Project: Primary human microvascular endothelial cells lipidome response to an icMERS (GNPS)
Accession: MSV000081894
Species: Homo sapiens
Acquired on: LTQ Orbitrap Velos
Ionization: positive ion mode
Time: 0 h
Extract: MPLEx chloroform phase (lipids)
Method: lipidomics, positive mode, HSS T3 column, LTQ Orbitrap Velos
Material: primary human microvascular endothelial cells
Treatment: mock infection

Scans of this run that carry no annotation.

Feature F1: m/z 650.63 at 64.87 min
632.7056 (1000)
633.6810 (530)
592.7200 (106)
604.7350 (48)
615.7563 (45)
366.4154 (35)
342.3817 (31)
614.7911 (28)
618.8008 (26)
587.6649 (25)

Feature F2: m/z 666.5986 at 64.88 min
631.6218 (1000)
341.3196 (651)
649.6473 (541)
311.2837 (496)
365.3172 (443)
648.7852 (421)
339.3263 (77)
610.5404 (76)
367.3722 (72)
291.2326 (66)

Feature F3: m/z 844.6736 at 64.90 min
184.0287 (1000)
659.6128 (678)
785.6647 (117)
826.8766 (78)
784.9461 (29)
184.9768 (25)

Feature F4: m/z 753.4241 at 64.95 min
379.4202 (1000)
736.5236 (349)
361.3859 (332)
340.0593 (203)
735.8028 (82)
734.5518 (27)

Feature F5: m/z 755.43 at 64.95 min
379.3638 (1000)
738.3228 (848)
381.4432 (836)
380.3701 (564)
363.3435 (338)
361.4250 (256)
340.0219 (238)
362.4252 (189)
737.3773 (185)
341.9915 (145)

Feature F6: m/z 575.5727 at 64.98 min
109.1006 (1000)
123.1163 (804)
113.0591 (768)
95.0849 (720)
137.1320 (555)
151.1475 (437)
137.0956 (325)
97.1006 (312)
123.0798 (268)
121.1006 (241)

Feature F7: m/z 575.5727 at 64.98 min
557.5328 (1000)
323.2684 (174)
393.3330 (172)
351.3279 (170)
365.3038 (165)
281.2298 (158)
309.2342 (152)
337.2524 (145)
267.2006 (141)
379.4161 (135)

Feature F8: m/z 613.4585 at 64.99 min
501.3341 (1000)
445.2716 (882)
557.3965 (817)
264.2674 (546)
500.3267 (276)
613.4595 (271)
496.5434 (201)
265.2707 (163)
539.3859 (162)
389.2096 (107)

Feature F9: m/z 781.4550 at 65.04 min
640.6785 (1000)
639.8412 (294)
763.7666 (138)
392.4024 (118)
393.3835 (68)
390.3907 (41)
764.8229 (41)
391.4399 (40)
725.6121 (33)
762.8177 (30)

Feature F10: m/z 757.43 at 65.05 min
381.4365 (1000)
740.1747 (929)
380.4282 (395)
363.3936 (239)
379.4276 (224)
342.0211 (158)
738.7801 (145)
343.0289 (109)
361.4468 (82)
344.0611 (69)

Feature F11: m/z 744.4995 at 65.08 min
603.6922 (1000)
726.8127 (458)
184.0705 (127)
709.0425 (47)
725.7526 (42)
727.7434 (33)
686.8646 (26)
702.8878 (25)
684.9349 (24)
708.3354 (23)

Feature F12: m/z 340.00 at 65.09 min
340.0034 (1000)
276.0416 (284)
130.9909 (203)
196.9824 (68)
218.9841 (46)
104.0158 (23)
121.0186 (22)
263.0099 (19)
105.0238 (16)
216.9883 (15)

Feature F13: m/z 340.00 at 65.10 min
276.0665 (1000)
263.0571 (249)
218.9348 (233)
104.0173 (137)
131.0585 (60)
266.2785 (48)
121.0136 (40)
280.1667 (40)
124.0899 (37)
283.9973 (37)

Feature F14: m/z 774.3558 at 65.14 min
633.7126 (1000)
184.0591 (353)
755.7844 (179)
756.8283 (95)
632.7999 (64)
390.3275 (46)
392.3325 (40)
393.3250 (35)
378.2745 (34)
379.3181 (27)

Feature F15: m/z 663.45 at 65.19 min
607.4016 (1000)
551.3421 (154)
645.6862 (54)
608.0540 (36)

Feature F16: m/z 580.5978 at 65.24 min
545.5391 (1000)
563.5730 (340)
313.3044 (186)
562.6171 (172)
527.5292 (110)
534.5708 (64)
314.3277 (62)
167.1266 (47)
123.1003 (35)
506.5843 (33)

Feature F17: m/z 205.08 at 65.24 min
163.9664 (1000)
181.2156 (953)
169.8198 (901)
191.2334 (797)

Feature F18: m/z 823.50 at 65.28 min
184.0161 (1000)
806.4539 (422)
805.7242 (180)
462.3362 (165)
185.0739 (142)
463.3711 (139)
764.7021 (52)
804.9600 (50)
767.7693 (36)
361.2938 (34)

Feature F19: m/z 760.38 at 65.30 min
184.0529 (1000)
619.5873 (329)
741.7234 (127)
742.7983 (117)
392.2828 (94)
281.0702 (40)
503.1724 (39)
505.1652 (38)
700.7324 (29)
504.1465 (27)

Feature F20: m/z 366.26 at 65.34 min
348.3363 (1000)
349.3633 (701)
322.3762 (232)
310.3467 (210)
293.2292 (179)
308.3473 (156)
311.2953 (139)
324.2198 (107)
254.0967 (96)
321.2936 (91)

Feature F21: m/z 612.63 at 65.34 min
262.2520 (1000)
115.0748 (156)
264.2674 (62)
97.0642 (34)
111.1163 (29)
123.1163 (29)
109.1006 (28)
97.1006 (23)

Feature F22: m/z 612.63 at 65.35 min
262.2534 (1000)
594.7007 (93)
368.4342 (92)
595.5724 (69)
264.2910 (61)
357.1156 (40)
355.0375 (40)
356.2519 (34)
547.7275 (22)

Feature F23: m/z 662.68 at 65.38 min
662.6763 (1000)
607.3976 (771)
644.6785 (480)
462.3855 (106)
645.6559 (99)
518.4845 (95)
551.3661 (93)
461.4711 (58)
490.5124 (54)
434.3994 (52)

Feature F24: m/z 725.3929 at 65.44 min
351.3305 (1000)
707.7582 (793)
669.4830 (716)
708.4795 (410)
339.9357 (279)
333.3147 (247)
364.2464 (211)
365.3113 (157)
706.5834 (99)
651.5200 (84)

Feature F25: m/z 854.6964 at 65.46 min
184.0493 (1000)
713.6667 (595)
836.8630 (62)
795.7226 (36)
669.6351 (35)
837.7646 (33)
835.8967 (20)

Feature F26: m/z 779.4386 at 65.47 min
762.5522 (1000)
761.9426 (242)
340.1022 (194)
405.4383 (159)
760.9021 (107)
744.7837 (105)
654.7402 (86)
608.2974 (83)
580.2614 (80)
622.2750 (74)

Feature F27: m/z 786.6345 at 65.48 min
184.0727 (1000)
313.2727 (973)
395.3504 (469)
376.3925 (236)
314.2760 (177)
95.0849 (156)
294.3144 (145)
474.3690 (142)
396.3540 (122)
109.1007 (108)

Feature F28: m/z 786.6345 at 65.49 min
474.3581 (1000)
392.3167 (473)
768.6341 (192)
395.3307 (155)
313.3198 (105)
364.2842 (72)
645.6559 (39)
423.4007 (34)
475.1657 (29)
184.1142 (24)

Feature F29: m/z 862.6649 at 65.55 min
474.3544 (1000)
389.2985 (212)
844.6980 (129)
721.6610 (55)
472.3140 (28)
311.2729 (27)
500.4075 (27)
475.0498 (26)

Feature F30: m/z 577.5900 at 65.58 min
559.6658 (1000)
541.6365 (190)
558.6637 (114)
519.6343 (64)
560.6058 (58)
535.6107 (48)
536.6185 (48)
521.5494 (33)
517.5893 (32)
545.6687 (32)
